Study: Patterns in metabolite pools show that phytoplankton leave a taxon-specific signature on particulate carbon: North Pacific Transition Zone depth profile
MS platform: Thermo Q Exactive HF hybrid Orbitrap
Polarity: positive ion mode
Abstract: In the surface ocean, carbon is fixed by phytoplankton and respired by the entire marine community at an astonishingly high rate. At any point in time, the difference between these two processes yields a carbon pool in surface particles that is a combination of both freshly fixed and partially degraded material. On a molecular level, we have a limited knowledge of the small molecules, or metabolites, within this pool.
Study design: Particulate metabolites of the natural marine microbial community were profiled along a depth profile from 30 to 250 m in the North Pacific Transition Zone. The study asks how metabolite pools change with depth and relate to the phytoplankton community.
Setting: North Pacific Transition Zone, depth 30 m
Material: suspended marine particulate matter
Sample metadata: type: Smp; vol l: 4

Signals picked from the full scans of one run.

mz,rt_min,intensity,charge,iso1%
388.197,3.79,4.8e4,-,-
656.755,3.79,4.4e4,-,-
139.050,3.81,4.3e5,1,6
315.301,3.81,1.5e5,-,-
194.123,3.81,6.8e4,-,-
284.295,3.81,4.3e4,-,-
134.118,3.82,5.2e4,-,-
658.251,3.82,4.5e4,-,-
551.210,3.84,7.0e4,2,68
198.113,3.85,4.4e4,-,-
283.283,3.87,7.7e4,-,-
143.118,3.87,6.6e4,-,-
181.127,3.90,3.2e5,-,-
125.079,3.90,6.0e4,-,-
93.045,3.91,6.9e4,-,-
164.101,3.93,1.1e5,-,-
137.046,3.93,7.7e4,-,-
206.067,3.93,6.2e4,-,-
296.161,3.93,5.1e4,-,-
161.096,3.93,4.8e4,-,-
150.078,3.94,6.5e4,-,-
117.103,3.96,8.8e4,-,-
188.128,3.99,9.4e4,-,-
172.091,4.00,1.2e5,-,-
315.158,4.00,9.6e4,-,-
137.082,4.00,5.8e4,-,-
422.184,4.02,4.3e4,-,-
112.051,4.04,4.3e5,-,-
354.051,4.04,1.3e5,-,-
170.118,4.04,1.2e5,-,-
142.123,4.04,7.0e4,-,-
176.093,4.04,4.5e4,-,-
400.212,4.05,5.8e4,-,-
188.038,4.07,4.7e4,-,-
184.064,4.08,4.0e5,-,-
126.086,4.08,4.4e4,-,-
152.038,4.08,4.3e4,-,-
221.096,4.10,1.9e5,-,-
245.117,4.10,4.7e4,-,-
149.931,4.10,4.4e4,-,-
115.087,4.19,2.2e5,-,-
204.123,4.20,1.1e5,-,-
85.040,4.20,9.4e4,-,-
383.153,4.26,3.3e5,-,-
616.223,4.26,4.9e4,-,-
120.102,4.26,4.4e4,-,-
303.145,4.28,7.9e4,-,-
198.124,4.32,1.4e5,-,-
127.123,4.32,1.2e5,-,-
276.108,4.32,6.2e4,-,-
147.113,4.32,5.1e4,-,-
384.156,4.34,5.9e4,-,-
164.071,4.34,5.8e4,-,-
175.098,4.42,7.0e4,-,-
196.133,4.42,4.7e4,-,-
112.062,4.43,1.7e5,-,-
339.345,4.43,1.2e5,-,-
165.066,4.43,5.7e4,-,-
203.129,4.43,4.8e4,-,-
270.134,4.45,1.7e5,1,16
397.912,4.45,1.5e5,-,-
223.977,4.45,1.2e5,-,-
340.189,4.45,9.7e4,-,-
147.931,4.45,4.7e4,-,-
366.211,4.45,4.4e4,-,-
246.054,4.46,1.1e5,-,-
243.207,4.46,5.9e4,-,-
485.180,4.46,5.2e4,-,-
222.149,4.46,4.6e4,-,-
180.088,4.46,4.5e4,-,-
188.958,4.48,4.4e5,-,-
270.110,4.48,1.1e5,-,-
183.161,4.48,6.2e4,-,-
211.300,4.48,4.7e4,-,-
259.255,4.48,4.6e4,-,-
243.134,4.48,4.3e4,-,-
518.085,4.49,7.3e4,-,-
177.033,4.49,6.6e4,-,-
579.137,4.49,4.8e4,-,-
272.092,4.49,4.3e4,-,-
280.264,4.51,1.1e5,-,-
253.119,4.51,9.1e4,-,-
130.106,4.51,7.9e4,-,-
167.154,4.51,7.4e4,-,-
258.170,4.54,4.4e4,-,-
202.107,4.55,3.8e5,-,-
484.177,4.55,1.6e5,-,-
269.101,4.55,1.5e5,-,-
243.149,4.55,9.6e4,-,-
126.078,4.55,9.2e4,-,-
421.200,4.55,4.9e4,-,-
232.154,4.57,3.7e5,1,13
141.047,4.57,1.6e5,-,-
216.060,4.57,1.6e5,-,-
290.171,4.57,1.0e5,-,-
176.035,4.57,6.6e4,-,-
313.143,4.57,5.6e4,-,-
313.044,4.57,5.3e4,-,-
394.189,4.57,4.7e4,-,-
256.264,4.57,4.5e4,-,-
